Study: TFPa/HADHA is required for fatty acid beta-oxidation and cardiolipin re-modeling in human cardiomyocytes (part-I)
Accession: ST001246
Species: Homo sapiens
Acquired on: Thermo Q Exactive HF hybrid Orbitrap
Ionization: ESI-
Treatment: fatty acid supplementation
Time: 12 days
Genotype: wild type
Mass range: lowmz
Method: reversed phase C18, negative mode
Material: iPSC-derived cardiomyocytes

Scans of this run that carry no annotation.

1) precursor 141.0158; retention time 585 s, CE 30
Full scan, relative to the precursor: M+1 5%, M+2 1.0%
mz,intensity
115.7399,999
121.8668,958
74.2603,721

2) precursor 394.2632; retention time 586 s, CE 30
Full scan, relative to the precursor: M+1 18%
mz,intensity
218.5586,999
126.0045,561
85.3084,541
109.5093,536
87.1575,480
181.0774,464
103.3943,459
123.8350,459

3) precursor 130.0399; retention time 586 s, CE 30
mz,intensity
130.0399,999
89.0134,246
84.4694,142
106.1054,132

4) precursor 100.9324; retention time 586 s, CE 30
mz,intensity
100.9324,999
99.9246,570
99.9456,6

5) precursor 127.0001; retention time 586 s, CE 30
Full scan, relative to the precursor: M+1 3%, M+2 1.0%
mz,intensity
100.0261,999
112.0521,982
100.0463,973
95.9977,954
122.9398,882
105.0009,854
123.0938,852
107.9294,792
84.0703,786
86.1209,784
92.9599,748
90.1202,686

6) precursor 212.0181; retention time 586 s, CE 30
mz,intensity
148.1121,999
146.0966,426
92.0492,298
141.0004,278
136.0426,191
156.0112,162

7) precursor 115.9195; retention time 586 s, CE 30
mz,intensity
115.9194,999
99.9245,215
89.0132,160
89.0449,35
81.8921,33
89.0277,33

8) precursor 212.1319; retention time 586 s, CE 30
mz,intensity
148.1122,999
146.0965,463
92.0493,275
141.0004,266
136.0427,239
156.0116,182
212.1353,67

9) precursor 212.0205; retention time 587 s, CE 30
mz,intensity
148.1122,999
146.0966,471
141.0005,305
92.0493,283
136.0427,195
156.0115,187
134.0270,62

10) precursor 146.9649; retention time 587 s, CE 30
mz,intensity
129.0439,999
74.4443,849

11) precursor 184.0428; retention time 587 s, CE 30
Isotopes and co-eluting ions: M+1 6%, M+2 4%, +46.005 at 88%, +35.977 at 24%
mz,intensity
184.0429,999
166.0321,153
76.9687,59
94.9796,40
182.0268,11
157.0511,9
164.0165,9
78.9842,6

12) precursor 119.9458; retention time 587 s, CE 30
mz,intensity
75.6868,999
70.6374,898
83.5521,804

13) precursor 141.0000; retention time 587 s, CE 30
mz,intensity
106.1767,999
122.4313,916
131.3602,875

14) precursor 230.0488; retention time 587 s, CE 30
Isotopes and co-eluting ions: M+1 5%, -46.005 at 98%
mz,intensity
219.3712,999
184.0431,537
161.5685,477
86.8522,468
144.7962,464
132.9094,454
101.8787,448
83.7559,415
86.6200,413
112.2467,384

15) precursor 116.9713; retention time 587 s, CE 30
mz,intensity
99.9246,999
90.0083,100

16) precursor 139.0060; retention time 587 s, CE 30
mz,intensity
96.9590,999
139.0057,354
91.8873,45
100.1211,44

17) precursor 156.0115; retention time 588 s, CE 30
mz,intensity
156.0116,999
92.0493,399
88.0027,26
78.9721,15
129.0447,14
108.1008,11
97.0482,10

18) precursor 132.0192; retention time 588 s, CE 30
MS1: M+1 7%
mz,intensity
77.0134,999
91.0289,971
85.8984,466

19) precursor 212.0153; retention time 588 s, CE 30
mz,intensity
148.1122,999
146.0965,465
141.0005,301
92.0493,271
156.0116,211
136.0426,199
134.0268,56

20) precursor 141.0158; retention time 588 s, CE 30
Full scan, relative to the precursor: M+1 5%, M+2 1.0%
mz,intensity
80.9640,999

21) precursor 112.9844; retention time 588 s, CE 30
mz,intensity
92.8933,999
106.0453,907
103.1078,857
98.0007,814

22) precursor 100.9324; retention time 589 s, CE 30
mz,intensity
100.9323,999
84.0024,6

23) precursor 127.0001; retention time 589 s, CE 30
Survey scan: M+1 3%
mz,intensity
84.9893,999
96.4037,722
75.3770,692
97.6630,658

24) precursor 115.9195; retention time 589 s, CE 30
mz,intensity
115.9196,999
99.9244,263
89.0132,190
111.0848,40

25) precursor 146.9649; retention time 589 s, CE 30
mz,intensity
93.9141,999
70.1554,998
85.4553,966
119.0130,951
79.6431,866

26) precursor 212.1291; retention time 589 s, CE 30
mz,intensity
148.1121,999
146.0964,433
92.0495,289
141.0004,286
156.0114,216
136.0425,208

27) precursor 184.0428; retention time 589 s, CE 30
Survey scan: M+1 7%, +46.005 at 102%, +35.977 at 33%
mz,intensity
184.0428,999
166.0322,137
76.9687,60
94.9792,35
182.0267,11
78.9846,6

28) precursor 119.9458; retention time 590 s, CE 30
mz,intensity
75.1881,999

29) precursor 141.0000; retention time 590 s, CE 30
mz,intensity
114.0091,999
80.5971,933
114.9810,884

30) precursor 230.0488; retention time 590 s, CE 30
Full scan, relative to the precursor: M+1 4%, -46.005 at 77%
mz,intensity
218.0576,999
184.0432,467
143.9788,246
224.3506,239

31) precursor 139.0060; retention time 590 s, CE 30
mz,intensity
96.9589,999
139.0060,397
110.6328,40
93.9031,40
73.3139,36

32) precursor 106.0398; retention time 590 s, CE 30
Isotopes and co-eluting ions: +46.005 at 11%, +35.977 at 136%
mz,intensity
106.0399,999
82.8737,42
78.6116,36
76.5292,36
73.0770,33

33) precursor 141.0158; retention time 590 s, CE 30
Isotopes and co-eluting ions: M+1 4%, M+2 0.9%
mz,intensity
141.0186,999
133.9621,964
107.0296,914

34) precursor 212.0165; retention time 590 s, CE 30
mz,intensity
148.1122,999
146.0965,452
141.0005,301
92.0493,282
136.0427,215
156.0115,180
134.0270,54

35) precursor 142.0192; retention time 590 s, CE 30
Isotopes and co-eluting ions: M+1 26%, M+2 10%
mz,intensity
95.7769,999
72.2382,901
131.2453,731

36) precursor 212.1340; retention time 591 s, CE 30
mz,intensity
148.1122,999
146.0965,431
141.0005,300
92.0493,295
136.0428,226
156.0114,207

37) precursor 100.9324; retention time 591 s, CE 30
mz,intensity
100.9324,999
83.9294,6

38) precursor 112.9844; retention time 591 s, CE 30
mz,intensity
72.7434,999
91.3375,985
95.5686,954
83.4219,942

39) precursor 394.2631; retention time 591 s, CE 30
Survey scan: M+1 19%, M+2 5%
mz,intensity
218.0041,999
300.8417,318
208.9461,263
233.2151,251
100.1317,231

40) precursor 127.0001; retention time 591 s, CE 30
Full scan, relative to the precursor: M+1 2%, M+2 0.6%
mz,intensity
75.3476,999

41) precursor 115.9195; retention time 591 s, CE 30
mz,intensity
115.9196,999
89.0135,265
99.9248,227
114.0528,42
87.1231,41

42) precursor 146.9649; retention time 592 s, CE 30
mz,intensity
86.3077,999
131.6075,816

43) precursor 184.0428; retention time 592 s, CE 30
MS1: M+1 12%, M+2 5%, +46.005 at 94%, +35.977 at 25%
mz,intensity
184.0428,999
166.0323,148
76.9688,61
94.9793,26
182.0273,13
157.0511,10
164.0164,6
178.9899,5
99.0061,5

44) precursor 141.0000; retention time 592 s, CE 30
mz,intensity
118.8971,999
137.9139,954
90.0412,907
138.9371,904
120.0307,896
78.0050,867
77.9262,850
128.9991,849
80.9490,825
79.8786,805
100.1144,769

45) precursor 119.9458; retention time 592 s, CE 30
mz,intensity
73.3914,999

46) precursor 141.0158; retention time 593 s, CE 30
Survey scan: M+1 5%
mz,intensity
141.0189,999
78.6502,590
73.8183,547
75.9089,482

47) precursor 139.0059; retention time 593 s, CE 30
mz,intensity
96.9587,999
139.0059,386
107.2487,46

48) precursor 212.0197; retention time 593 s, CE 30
mz,intensity
148.1122,999
146.0965,458
141.0005,302
92.0493,300
136.0426,210
156.0116,203
134.0269,66

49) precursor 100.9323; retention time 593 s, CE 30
mz,intensity
100.9324,999
99.9246,537

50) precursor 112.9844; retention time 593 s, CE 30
mz,intensity
89.7492,999
108.0626,893

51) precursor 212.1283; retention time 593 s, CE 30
mz,intensity
148.1122,999
146.0964,468
141.0005,312
92.0493,294
156.0113,227
136.0427,201

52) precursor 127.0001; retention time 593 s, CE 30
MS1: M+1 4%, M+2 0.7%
mz,intensity
106.3917,999
104.8849,971
95.3302,877

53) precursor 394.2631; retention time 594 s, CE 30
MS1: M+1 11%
mz,intensity
217.5698,999
84.0542,380
131.5567,330
137.6420,313
297.3465,311
306.8912,292

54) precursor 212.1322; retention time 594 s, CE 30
mz,intensity
148.1122,999
146.0965,387
141.0005,285
92.0493,247
136.0427,219
156.0116,151

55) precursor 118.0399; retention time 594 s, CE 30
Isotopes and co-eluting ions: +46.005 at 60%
mz,intensity
118.0386,999
100.9246,572
91.0289,281

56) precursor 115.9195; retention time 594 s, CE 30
mz,intensity
115.9196,999
99.9242,338
89.0132,217

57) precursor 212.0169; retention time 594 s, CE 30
mz,intensity
148.1122,999
146.0965,429
141.0004,277
92.0494,260
136.0426,209
156.0114,200

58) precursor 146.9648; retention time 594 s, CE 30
mz,intensity
76.1705,999
126.3683,962

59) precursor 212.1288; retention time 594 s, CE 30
mz,intensity
148.1122,999
146.0966,451
141.0004,331
92.0493,294
136.0426,222
156.0116,189
134.0268,53

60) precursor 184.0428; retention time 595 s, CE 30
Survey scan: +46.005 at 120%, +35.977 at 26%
mz,intensity
184.0428,999
166.0323,109
76.9687,49
94.9794,37
157.0514,9
182.0278,9
164.0153,7

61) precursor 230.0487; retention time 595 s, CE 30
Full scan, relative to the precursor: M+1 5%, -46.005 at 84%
mz,intensity
217.9496,999
184.0434,797
217.9705,667
134.0532,528
77.9371,475
116.1293,443

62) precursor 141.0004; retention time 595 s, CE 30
mz,intensity
91.1023,999
75.0556,860
123.9770,849
71.0488,802

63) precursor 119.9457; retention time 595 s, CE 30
mz,intensity
105.7989,999

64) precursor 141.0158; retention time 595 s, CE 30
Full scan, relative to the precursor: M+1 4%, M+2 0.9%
mz,intensity
141.0189,999
114.0086,528
117.7112,477
125.2647,415
112.6962,411
75.4284,410

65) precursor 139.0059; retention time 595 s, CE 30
mz,intensity
96.9589,999
139.0059,253

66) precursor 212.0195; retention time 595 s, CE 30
mz,intensity
148.1121,999
146.0965,437
141.0005,308
92.0493,269
156.0114,195
136.0427,190
134.0268,54

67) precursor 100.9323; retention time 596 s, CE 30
mz,intensity
100.9324,999
99.9246,540

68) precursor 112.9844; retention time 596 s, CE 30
mz,intensity
104.1328,999
75.0205,975
108.0705,937
110.9331,918
72.0952,904
96.1230,884
89.9128,856

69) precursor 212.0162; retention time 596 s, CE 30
mz,intensity
148.1121,999
146.0965,482
141.0003,266
92.0494,264
156.0116,216
136.0427,210
212.0127,71

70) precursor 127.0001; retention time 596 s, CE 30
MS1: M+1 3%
mz,intensity
100.5057,999

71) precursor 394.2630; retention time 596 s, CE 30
mz,intensity
217.5816,999
92.3101,779
288.1407,623
227.7318,605

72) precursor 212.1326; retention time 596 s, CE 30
mz,intensity
148.1122,999
146.0966,453
92.0493,314
141.0005,305
136.0427,235
156.0112,187
134.0270,51

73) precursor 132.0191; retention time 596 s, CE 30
mz,intensity
77.0132,999
91.0291,408

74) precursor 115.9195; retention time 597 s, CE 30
mz,intensity
115.9195,999
99.9244,190
89.0131,154
83.0264,32
78.8868,27
